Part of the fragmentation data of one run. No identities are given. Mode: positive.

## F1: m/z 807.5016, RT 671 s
493.3845/1.00 337.1032/0.38 494.3890/0.34
338.1045/0.08 495.3895/0.07 381.2583/0.05

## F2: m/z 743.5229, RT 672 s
309.2736/1.00 741.5443/0.86 233.1725/0.83
741.5829/0.67 447.2914/0.59 737.4995/0.56
117.0856/0.50 291.2139/0.41 175.1311/0.38
273.1835/0.38 563.3755/0.33 496.3225/0.32
621.4150/0.31 505.3321/0.30 622.4261/0.29
679.4546/0.26 157.1167/0.25 409.2598/0.25

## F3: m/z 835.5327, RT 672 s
493.3843/1.00 365.1346/0.77 366.1354/0.23
494.3916/0.21 495.3906/0.08 157.1190/0.05

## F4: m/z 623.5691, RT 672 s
505.3344/1.00 227.1983/0.87 563.3720/0.85
389.2458/0.78 621.4174/0.76 447.2930/0.54
117.0883/0.52 115.0710/0.36 621.4964/0.33
331.2043/0.29 313.1952/0.25 564.3790/0.24
438.2870/0.24 507.3351/0.24 371.2465/0.24
409.2685/0.23 175.1328/0.23 233.1704/0.23

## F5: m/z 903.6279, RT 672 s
365.1331/1.00 337.1021/0.55 587.4998/0.28
366.1350/0.22 588.5017/0.20 561.4817/0.19
338.1050/0.14 562.4901/0.07

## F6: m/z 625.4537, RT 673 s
563.3757/1.00 505.3336/0.97 447.2937/0.97
389.2479/0.87 175.1294/0.75 621.4175/0.59
561.4810/0.59 117.0859/0.55 115.0690/0.43
323.2531/0.41 467.3049/0.40 623.4602/0.39
186.1171/0.35 273.1827/0.34 291.2176/0.33
331.2038/0.31 313.1911/0.30 157.1005/0.30

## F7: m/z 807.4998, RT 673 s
493.3835/1.00 337.1010/0.32 494.3869/0.29
338.1056/0.04 325.2652/0.04 495.3852/0.04

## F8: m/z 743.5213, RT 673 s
309.2774/1.00 741.5533/0.86 233.1719/0.84
117.0883/0.80 505.3297/0.73 175.1306/0.64
447.2881/0.60 743.5246/0.52 621.4171/0.50
737.5082/0.49 679.4556/0.46 291.2151/0.41
157.1202/0.39 409.2710/0.37 302.2018/0.31
389.2439/0.29 496.3257/0.28 525.8521/0.28

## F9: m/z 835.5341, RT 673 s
493.3795/1.00 365.1334/0.92 494.3930/0.24
366.1336/0.12 309.2771/0.12 226.9462/0.11
833.5989/0.08 765.5845/0.06 381.2528/0.06
158.9584/0.06 561.4860/0.05 115.0697/0.05
562.4866/0.05 157.1145/0.05 429.2887/0.05
199.1001/0.05 832.6076/0.04 283.1750/0.04

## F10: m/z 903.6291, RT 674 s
365.1333/1.00 337.1005/0.51 587.5013/0.42
366.1380/0.22 561.4811/0.19 588.5038/0.12
338.1053/0.10 901.6053/0.05 367.1406/0.04
562.4956/0.04 901.6872/0.04

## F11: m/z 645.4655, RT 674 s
645.4691/1.00 587.4980/0.28 389.2446/0.26
175.1310/0.25 643.4952/0.24 117.0879/0.24
563.3716/0.23 157.1210/0.22 186.1196/0.21
387.2424/0.21 233.1700/0.21 505.3412/0.21
588.5045/0.19 447.2941/0.18 408.2565/0.16
496.3390/0.14 337.1118/0.14 551.8992/0.14

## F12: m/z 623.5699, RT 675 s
227.1977/1.00 563.3748/0.32 389.2518/0.27
621.4086/0.25 447.2889/0.24 505.3324/0.22
233.1676/0.11 621.4915/0.11 175.1282/0.11
228.1986/0.11 157.1186/0.10 545.3505/0.10
343.2192/0.10 117.0871/0.09 211.0896/0.09
564.3852/0.08 183.0946/0.08 371.2484/0.07

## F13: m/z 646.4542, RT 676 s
233.1726/1.00 389.2525/0.90 117.0858/0.82
186.1183/0.59 447.2916/0.57 643.5310/0.49
621.4218/0.43 99.0752/0.41 563.3786/0.41
380.2407/0.41 337.0956/0.40 505.3316/0.40
587.5045/0.40 561.3569/0.37 291.2128/0.35
363.2674/0.35 588.5115/0.34 175.1346/0.33

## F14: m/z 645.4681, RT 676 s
645.4695/1.00 587.4952/0.44 389.2497/0.43
175.1342/0.40 563.3765/0.33 447.2909/0.31
621.4221/0.29 643.4768/0.29 233.1738/0.23
505.3334/0.19 291.2177/0.18 503.3130/0.18
622.4229/0.17 157.1186/0.16 115.0790/0.16
564.3875/0.16 506.3426/0.15 525.8568/0.14

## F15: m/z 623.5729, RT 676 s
227.1976/1.00 228.2004/0.28 563.3747/0.16
447.2895/0.14 505.3326/0.14 621.4173/0.08
389.2472/0.08 117.0844/0.07 390.2557/0.07
175.1290/0.06 621.5436/0.06 233.1737/0.06
411.3720/0.05 621.4879/0.05 620.5359/0.05
191.1055/0.04 313.1924/0.04 343.2168/0.04

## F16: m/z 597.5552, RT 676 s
315.1555/1.00 316.1546/0.21 343.2267/0.19
183.0977/0.14 337.1028/0.12 595.4766/0.12
595.8546/0.11 339.1801/0.10 175.1444/0.10
207.1080/0.10 317.1679/0.10 281.2517/0.10
255.1600/0.09 595.5231/0.09 533.4473/0.09
594.5098/0.08 406.4552/0.08 276.1739/0.08

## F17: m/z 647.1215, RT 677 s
337.1001/1.00 645.4672/0.70 233.1714/0.35
447.2946/0.35 505.3362/0.31 389.2510/0.27
563.3710/0.22 621.4180/0.22 117.0886/0.20
291.2154/0.18 380.2505/0.17 564.3832/0.16
445.2753/0.16 175.1298/0.15 587.4935/0.13
496.3330/0.13 331.2050/0.13 561.3576/0.11

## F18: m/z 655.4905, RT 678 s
309.2773/1.00 587.4978/0.82 337.1025/0.50
338.1055/0.48 339.1107/0.43 653.5372/0.30
588.5037/0.26 652.4883/0.15 589.5264/0.11
111.0797/0.10 497.3959/0.10 87.0389/0.10
258.2330/0.09 653.4003/0.09 310.2940/0.09
345.2358/0.08 131.0842/0.08 195.0927/0.08

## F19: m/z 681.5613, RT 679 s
365.1332/1.00 681.5626/0.83 337.1034/0.40
679.5463/0.34 366.1335/0.15 401.2346/0.09
338.1089/0.08 361.2346/0.07 678.5350/0.06
613.5139/0.06 614.5154/0.06 209.1113/0.05
367.1382/0.04

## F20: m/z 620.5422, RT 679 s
227.1960/1.00 228.2012/0.22 319.1807/0.05
227.2451/0.04 389.2452/0.04 255.2264/0.04

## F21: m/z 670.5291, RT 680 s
670.5294/1.00 323.2563/0.26 325.2043/0.14
648.4307/0.14 648.1008/0.10 365.1311/0.10
667.4993/0.09 667.5577/0.07 668.5665/0.07
493.4314/0.07 228.2039/0.07 599.4606/0.06
668.5162/0.06 137.0877/0.06 85.0966/0.06
250.1614/0.06 211.1369/0.05 496.3228/0.05

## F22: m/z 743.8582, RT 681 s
309.2759/1.00 175.1281/0.59 563.3752/0.26
741.5454/0.25 233.1724/0.25 621.4146/0.23
157.1228/0.20 115.0702/0.20 679.4565/0.19
117.0888/0.18 740.5919/0.17 165.0860/0.17
447.2874/0.17 505.3341/0.16 186.1219/0.15
367.2679/0.15 496.3236/0.15 291.2149/0.15

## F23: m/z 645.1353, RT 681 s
447.2916/1.00 175.1292/0.91 117.0874/0.79
233.1727/0.69 389.2462/0.69 505.3348/0.68
621.4175/0.63 291.2137/0.58 563.3787/0.48
115.0718/0.35 157.1184/0.32 186.1208/0.32
273.1835/0.30 409.2646/0.30 99.0774/0.26
197.1120/0.26 643.4769/0.25 157.0993/0.23

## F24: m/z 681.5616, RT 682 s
365.1345/1.00 681.5616/0.54 337.1031/0.52
366.1391/0.27 679.5489/0.13 613.5151/0.12
678.5345/0.09 338.1074/0.07 401.2273/0.05
284.2639/0.05 614.5203/0.05

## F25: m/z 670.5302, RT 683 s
670.5322/1.00 613.5178/0.26 667.5464/0.25
323.2567/0.25 614.5172/0.23 648.0949/0.20
600.4554/0.15 325.2691/0.14 667.5980/0.14
265.2494/0.12 648.7719/0.12 303.1913/0.11
667.4988/0.11 649.0992/0.10 411.3836/0.10
668.4749/0.10 599.4484/0.10 603.4722/0.09

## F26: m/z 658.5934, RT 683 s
309.2776/1.00 311.2912/0.36 310.2812/0.17
587.4952/0.15 319.1847/0.12 656.5120/0.09
588.5092/0.08 655.5729/0.07 312.2934/0.07
656.5546/0.06 294.1729/0.06 377.2491/0.06
345.1919/0.06 656.5932/0.06 146.0961/0.05
247.0570/0.05 193.1137/0.05 179.1398/0.05

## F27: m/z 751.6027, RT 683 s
751.6025/1.00 613.5126/0.49 227.2009/0.35
269.2438/0.18 749.5608/0.15 309.2768/0.13
748.5717/0.12 747.5278/0.10 614.5193/0.07
443.2859/0.06 541.4623/0.06 115.0758/0.06
310.2921/0.06 151.0912/0.06 496.3332/0.06
465.3656/0.06 87.0373/0.06 614.4868/0.06

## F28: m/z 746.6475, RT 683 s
309.2760/1.00 744.8460/0.18 310.2781/0.16
743.5434/0.15 117.0861/0.14 613.5125/0.14
165.0854/0.12 311.2855/0.11 743.5814/0.10
746.6516/0.10 744.5364/0.10 447.2936/0.08
496.3151/0.07 496.8412/0.06 488.3053/0.06
166.1316/0.06 677.4928/0.06 679.4355/0.06

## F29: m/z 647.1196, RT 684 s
447.2895/1.00 505.3338/0.67 233.1709/0.63
389.2477/0.60 175.1287/0.58 337.1013/0.56
563.3766/0.56 621.4119/0.47 244.1629/0.37
380.2411/0.27 448.2915/0.26 467.3062/0.26
186.1190/0.26 157.1175/0.25 117.0866/0.25
302.2037/0.23 409.2625/0.22 215.1445/0.21

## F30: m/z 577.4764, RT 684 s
227.1964/1.00 577.4746/0.93 575.4599/0.62
321.2366/0.24 228.2002/0.17 319.2214/0.14
337.1005/0.12 575.4099/0.09 261.1028/0.08
262.1097/0.08 365.1282/0.08 227.1667/0.05
366.1331/0.04 165.1645/0.04

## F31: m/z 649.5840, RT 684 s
337.1004/1.00 338.1046/0.22 447.2908/0.14
563.3736/0.14 389.2499/0.14 505.3321/0.14
647.4823/0.10 621.4142/0.10 467.8045/0.09
647.7659/0.08 496.3267/0.08 647.4503/0.08
622.4222/0.07 467.3117/0.06 380.2413/0.06
525.3463/0.06 438.2902/0.06 409.7608/0.06

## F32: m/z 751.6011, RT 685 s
751.6072/1.00 613.5182/0.35 227.1976/0.32
309.2775/0.29 615.5294/0.23 749.5848/0.23
310.2737/0.16 269.2405/0.15 614.5166/0.14
749.6417/0.13 505.3284/0.12 748.5806/0.12
749.5167/0.11 115.0668/0.11 311.2894/0.11
749.9973/0.10 443.2733/0.10 270.2452/0.10

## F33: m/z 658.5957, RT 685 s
309.2744/1.00 310.2792/0.21 311.2887/0.17
587.4907/0.07 227.1982/0.04 656.5321/0.04

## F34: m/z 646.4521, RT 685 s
563.3750/1.00 175.1290/0.80 447.2894/0.80
233.1724/0.77 389.2482/0.75 117.0866/0.73
621.4155/0.70 505.3331/0.69 186.1197/0.46
157.1172/0.42 438.2847/0.40 409.2664/0.39
291.2160/0.36 467.3077/0.35 215.1438/0.31
244.1612/0.31 380.2421/0.30 503.3184/0.23

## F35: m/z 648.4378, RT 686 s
337.1016/1.00 648.4401/0.60 447.2899/0.40
505.3307/0.32 621.4164/0.30 389.2482/0.26
175.1287/0.26 563.3730/0.22 117.0857/0.21
438.2884/0.19 233.1718/0.17 409.2631/0.14
622.4233/0.14 380.2424/0.12 157.1205/0.11
215.1401/0.11 273.1870/0.11 467.3064/0.11

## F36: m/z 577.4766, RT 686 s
227.1973/1.00 577.4785/0.74 575.4619/0.69
319.2201/0.32 228.1994/0.30 365.1315/0.13
337.1055/0.11 321.2370/0.10 261.1079/0.08
320.2363/0.05 338.1006/0.05 233.0751/0.05
366.1392/0.05 575.1736/0.05 95.0747/0.04

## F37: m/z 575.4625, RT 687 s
227.1971/1.00 575.4631/0.73 319.2215/0.31
228.2000/0.13 337.1031/0.09 321.2368/0.07
261.1086/0.05 187.1077/0.05 261.1406/0.05
573.4062/0.05 573.4453/0.05 365.1274/0.04

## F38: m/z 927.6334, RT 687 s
613.5146/1.00 337.1012/0.65 614.5175/0.42
365.1327/0.32 366.1313/0.11 338.1013/0.10
615.5200/0.07 925.6937/0.07 117.0889/0.05
925.6377/0.05

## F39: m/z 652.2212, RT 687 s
337.1023/1.00 648.7722/0.18 649.1021/0.17
338.1059/0.16 648.4352/0.14 649.4509/0.07
339.1104/0.04

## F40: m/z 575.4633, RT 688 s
227.1982/1.00 575.4656/0.53 319.2231/0.17
337.1007/0.10 228.1978/0.06 261.1100/0.06
573.4119/0.06

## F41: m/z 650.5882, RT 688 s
648.4385/1.00 337.1024/0.92 648.1063/0.74
648.7747/0.48 338.1053/0.17 409.7660/0.09
621.4186/0.07 389.2495/0.07 438.7882/0.06
447.2910/0.05 505.3371/0.05 380.7419/0.05
647.4734/0.04

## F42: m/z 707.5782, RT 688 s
365.1329/1.00 707.5762/0.57 227.1964/0.19
366.1371/0.18 311.2903/0.16 705.5308/0.07
309.2801/0.07 151.1083/0.05 310.2807/0.05
270.2469/0.05 312.2894/0.04 269.2520/0.04

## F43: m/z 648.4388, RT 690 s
337.1014/1.00 648.4404/0.81 621.4185/0.39
505.3316/0.38 447.2908/0.37 563.3734/0.36
389.2457/0.34 233.1725/0.28 409.2639/0.26
175.1282/0.25 273.1841/0.22 117.0851/0.21
380.2439/0.21 438.2865/0.20 186.1225/0.19
622.4185/0.18 244.1608/0.15 448.2967/0.15

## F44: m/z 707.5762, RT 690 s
365.1303/1.00 707.5742/0.94 366.1348/0.34
227.1971/0.14 705.5244/0.14 311.2903/0.08
309.2737/0.08 269.2446/0.07 228.2031/0.06
310.2881/0.04

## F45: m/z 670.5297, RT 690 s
670.5279/1.00 365.1312/0.42 648.1011/0.32
648.7750/0.28 613.5096/0.24 614.5167/0.15
667.5530/0.15 648.4381/0.13 325.1901/0.11
323.2499/0.11 667.6208/0.10 668.5073/0.10
668.5804/0.09 115.0711/0.09 636.5955/0.08
667.4083/0.08 366.1315/0.07 636.9290/0.07

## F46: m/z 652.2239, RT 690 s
337.1018/1.00 649.1062/0.23 648.7772/0.22
648.4375/0.18 338.1053/0.17 649.4464/0.07

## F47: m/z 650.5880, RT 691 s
648.4377/1.00 337.1003/0.92 648.1043/0.69
648.7692/0.56 338.1053/0.16 389.2494/0.06
447.2857/0.05 439.2876/0.05 496.3334/0.05
505.3336/0.04 525.3482/0.04 331.2056/0.04
622.4166/0.04

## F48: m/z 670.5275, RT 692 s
670.5342/1.00 667.5425/0.48 613.5201/0.36
614.5264/0.35 667.7900/0.28 648.7755/0.27
366.1333/0.27 648.1003/0.23 668.5437/0.23
668.5888/0.18 283.2579/0.17 668.4659/0.15
323.2578/0.15 333.2840/0.14 365.1262/0.14
599.4669/0.12 324.2467/0.12 523.3435/0.12

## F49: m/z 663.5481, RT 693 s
663.5526/1.00 227.1980/0.20 311.2899/0.13
661.5148/0.12 312.2967/0.08 228.2012/0.07
365.1343/0.06 269.2432/0.03 337.0996/0.03
311.3495/0.03 661.4138/0.03 199.1391/0.03
325.2050/0.03 621.4263/0.03 321.1715/0.03
326.1992/0.03 660.4974/0.03 249.1495/0.02

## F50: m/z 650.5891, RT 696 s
337.1016/1.00 648.4396/0.82 648.1081/0.55
648.7737/0.38 338.1063/0.11 583.4651/0.08
410.2689/0.07 339.1076/0.07 647.4810/0.05
327.2291/0.05 648.5385/0.04 389.2604/0.04
447.2860/0.04

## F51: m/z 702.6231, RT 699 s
309.2769/1.00 365.1314/0.29 310.2817/0.22
311.2916/0.14 269.2438/0.08 133.0782/0.07
645.3748/0.06 700.5629/0.06 414.3075/0.05
646.3579/0.04 177.1101/0.04

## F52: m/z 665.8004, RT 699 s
663.5504/1.00 365.1352/0.16 227.1966/0.12
117.0856/0.10 505.3313/0.09 233.1741/0.09
325.1940/0.08 175.1297/0.07 445.2714/0.07
186.1233/0.07 621.4203/0.06 467.2994/0.06
599.4335/0.06 157.1187/0.05 215.1378/0.05
467.8096/0.05 663.4524/0.05 506.3401/0.04

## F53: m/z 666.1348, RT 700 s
663.5505/1.00 664.5504/0.75 186.1231/0.15
215.1410/0.12 380.2397/0.12 157.1202/0.11
467.3066/0.11 117.0897/0.11 563.3713/0.11
621.4125/0.11 505.3358/0.09 227.1965/0.09
365.1309/0.09 325.1948/0.09 409.2618/0.08
389.2533/0.08 447.2872/0.08 438.2812/0.08

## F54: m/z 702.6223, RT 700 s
309.2745/1.00 311.2908/0.16 310.2760/0.12
365.1324/0.12 645.3687/0.10 646.3632/0.07
637.5122/0.07 699.5621/0.05 269.2433/0.04

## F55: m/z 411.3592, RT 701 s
411.3567/1.00 109.0956/0.20 107.0795/0.18
107.0474/0.17 189.1302/0.15 175.1113/0.14
161.0947/0.11 97.1004/0.11 203.1475/0.11
265.2095/0.10 393.3410/0.10 134.0663/0.09
149.1310/0.09 121.0969/0.08 136.0817/0.08
125.1313/0.08 133.0986/0.08 408.3740/0.08

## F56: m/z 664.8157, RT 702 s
117.0880/1.00 233.1722/0.80 389.2474/0.73
621.4149/0.71 175.1294/0.63 227.2008/0.62
438.2842/0.55 561.3563/0.54 273.1857/0.44
505.3320/0.43 371.2375/0.42 215.1436/0.41
447.2883/0.39 325.2000/0.35 313.1958/0.32
564.3890/0.30 661.4946/0.30 445.2762/0.29

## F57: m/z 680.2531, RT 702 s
365.1338/1.00 337.1019/0.41 366.1358/0.25
613.5136/0.19 614.5168/0.10 379.2445/0.08
283.2587/0.08 338.1027/0.07 609.4771/0.06
361.2298/0.05 343.2222/0.04 284.2579/0.04

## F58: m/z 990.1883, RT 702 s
987.2070/1.00 990.1838/0.89 987.7071/0.81
988.2073/0.64 175.1295/0.37 986.1984/0.20
505.3400/0.20 273.1918/0.20 679.4671/0.18
291.2147/0.18 159.1338/0.16 117.0863/0.15
331.2263/0.15 233.1722/0.14 215.1465/0.14
737.4943/0.14 157.1187/0.14 115.0727/0.13

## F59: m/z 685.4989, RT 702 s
401.2269/1.00 685.5068/0.52 402.2255/0.30
683.5374/0.28 682.5641/0.26 403.2381/0.15
614.5121/0.13 317.1717/0.09 681.5724/0.09
619.4586/0.08 345.2075/0.08 617.5746/0.06
95.0784/0.06 163.1215/0.06 97.1006/0.05
250.2422/0.05 615.5256/0.05 133.0707/0.05

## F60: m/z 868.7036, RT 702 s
255.2265/1.00 256.2308/0.31 866.6729/0.29
865.6682/0.25 337.1067/0.19 269.2426/0.18
115.0841/0.15 529.4178/0.12 313.2094/0.12
475.2724/0.12 557.4128/0.12 133.0763/0.12
298.2423/0.11 283.2617/0.11 865.6049/0.10
492.3486/0.10 292.1732/0.10 864.0642/0.09

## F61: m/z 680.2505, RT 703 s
365.1343/1.00 337.1018/0.51 366.1373/0.26
613.5118/0.14 614.5142/0.09 338.1072/0.08
367.1451/0.06 283.2628/0.05 361.2371/0.05
609.4852/0.05 611.4880/0.04

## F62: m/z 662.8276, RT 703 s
233.1723/1.00 117.0881/0.89 175.1288/0.54
563.3737/0.52 447.2905/0.52 311.2905/0.50
389.2516/0.39 621.4244/0.39 505.3293/0.36
157.1203/0.31 291.2165/0.29 619.3979/0.29
365.1424/0.28 445.2775/0.27 215.1432/0.24
269.2423/0.24 115.0683/0.23 660.4891/0.22

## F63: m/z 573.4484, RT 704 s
227.1973/1.00 233.1158/0.92 291.1911/0.49
337.1059/0.33 234.1151/0.26 338.1059/0.22
261.1353/0.22 365.1383/0.20 269.2532/0.13
263.1551/0.12 261.1060/0.11 292.1920/0.11
121.0938/0.11 397.3497/0.11 225.1612/0.10
571.4153/0.10 366.1393/0.10 131.1560/0.09

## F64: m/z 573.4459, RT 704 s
227.1992/1.00 233.1089/0.69 573.4456/0.36
337.1017/0.30 291.1931/0.26 269.2414/0.18
295.2614/0.13 365.1381/0.12 233.0804/0.11
228.2036/0.10 234.1162/0.10 195.1119/0.09
251.1217/0.09 263.1633/0.09 195.0918/0.08
365.1017/0.08 283.2585/0.08 150.0970/0.08

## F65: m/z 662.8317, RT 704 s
175.1302/1.00 157.1188/0.79 233.1724/0.77
117.0877/0.70 447.2903/0.55 291.2191/0.51
621.4178/0.41 505.3309/0.41 409.2688/0.38
244.1617/0.38 311.2978/0.36 115.0704/0.34
389.2506/0.31 273.1854/0.29 310.2809/0.27
367.2718/0.26 234.1723/0.24 659.4783/0.24

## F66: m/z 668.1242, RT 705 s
668.1237/1.00 665.5590/0.60 447.2879/0.56
186.1212/0.53 389.2469/0.41 621.4206/0.41
664.5562/0.40 365.1306/0.37 175.1314/0.33
233.1742/0.32 505.3363/0.31 380.2437/0.28
313.1938/0.28 503.3114/0.28 438.2812/0.27
467.3052/0.23 291.2169/0.21 525.3555/0.21

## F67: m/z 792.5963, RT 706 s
792.5969/1.00 789.5787/0.11 790.6259/0.09
204.0690/0.08 409.2675/0.06 481.3679/0.06
173.1140/0.06 381.2093/0.05 790.5554/0.05
209.1157/0.05 221.1353/0.05 147.1150/0.05
121.1028/0.05 195.0926/0.05 273.1953/0.05
195.1387/0.05 267.1591/0.05 184.0756/0.05

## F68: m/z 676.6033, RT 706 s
365.1351/1.00 337.1025/0.43 283.2614/0.16
338.1065/0.10 609.4798/0.09 327.2238/0.09
366.1384/0.08 255.2326/0.06 611.4950/0.06
227.1930/0.05 325.2694/0.04 284.2622/0.04

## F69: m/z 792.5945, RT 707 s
792.5944/1.00 226.9496/0.03 789.5816/0.03
459.4012/0.03 790.5824/0.03 183.2090/0.02
354.2231/0.02 725.5026/0.02 454.3116/0.02
482.3076/0.02 463.2999/0.02 611.5100/0.02
378.3366/0.02 135.1102/0.02 492.3450/0.02
343.2336/0.02 491.3351/0.02 184.0715/0.02

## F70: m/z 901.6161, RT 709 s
337.1024/1.00 587.4942/0.27 365.1312/0.17
338.1060/0.17 898.6698/0.11 899.6410/0.10
899.7780/0.08 339.1100/0.08 267.1706/0.07
561.4893/0.07 897.7000/0.07 588.5050/0.07
190.1668/0.05 858.4418/0.05 897.6381/0.05
109.1007/0.05 159.1142/0.05 317.2383/0.05

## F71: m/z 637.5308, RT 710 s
637.5349/1.00 635.5225/0.16 255.2260/0.09
337.1006/0.08 227.1991/0.06 284.2610/0.06
325.1931/0.05 329.2342/0.05 397.3831/0.05
196.1400/0.04 355.2667/0.04 241.1942/0.03
479.4305/0.03 123.1118/0.03 291.1575/0.03
95.0795/0.03 171.9955/0.03 154.0753/0.02

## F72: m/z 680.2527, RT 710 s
365.1334/1.00 337.1024/0.57 366.1373/0.28
338.1038/0.12 327.2277/0.10 283.2620/0.06
255.2065/0.06 613.5161/0.06

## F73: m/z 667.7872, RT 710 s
667.7854/1.00 365.1372/0.78 563.3801/0.62
447.2880/0.55 665.5594/0.53 505.3361/0.52
389.2441/0.44 291.2175/0.40 664.5525/0.39
621.4200/0.37 175.1264/0.30 438.2792/0.28
467.3018/0.26 448.2966/0.24 371.2344/0.23
564.3799/0.22 525.3403/0.22 609.4853/0.20

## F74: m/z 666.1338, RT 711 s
663.5506/1.00 233.1713/0.59 175.1282/0.58
505.3347/0.55 447.2903/0.45 621.4188/0.42
664.5586/0.40 389.2483/0.35 563.3711/0.33
117.0869/0.33 186.1228/0.21 157.1043/0.20
99.0775/0.19 622.4192/0.17 409.2679/0.16
365.1321/0.16 496.8333/0.16 291.2130/0.14

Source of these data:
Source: Homo sapiens
Instrument: maXis
Study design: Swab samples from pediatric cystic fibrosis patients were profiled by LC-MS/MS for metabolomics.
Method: maXis LC-MS/MS
Clinical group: pediatric cystic fibrosis
Data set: Pediatric CF samples
Keywords: Cystic fibrosis, pediatric
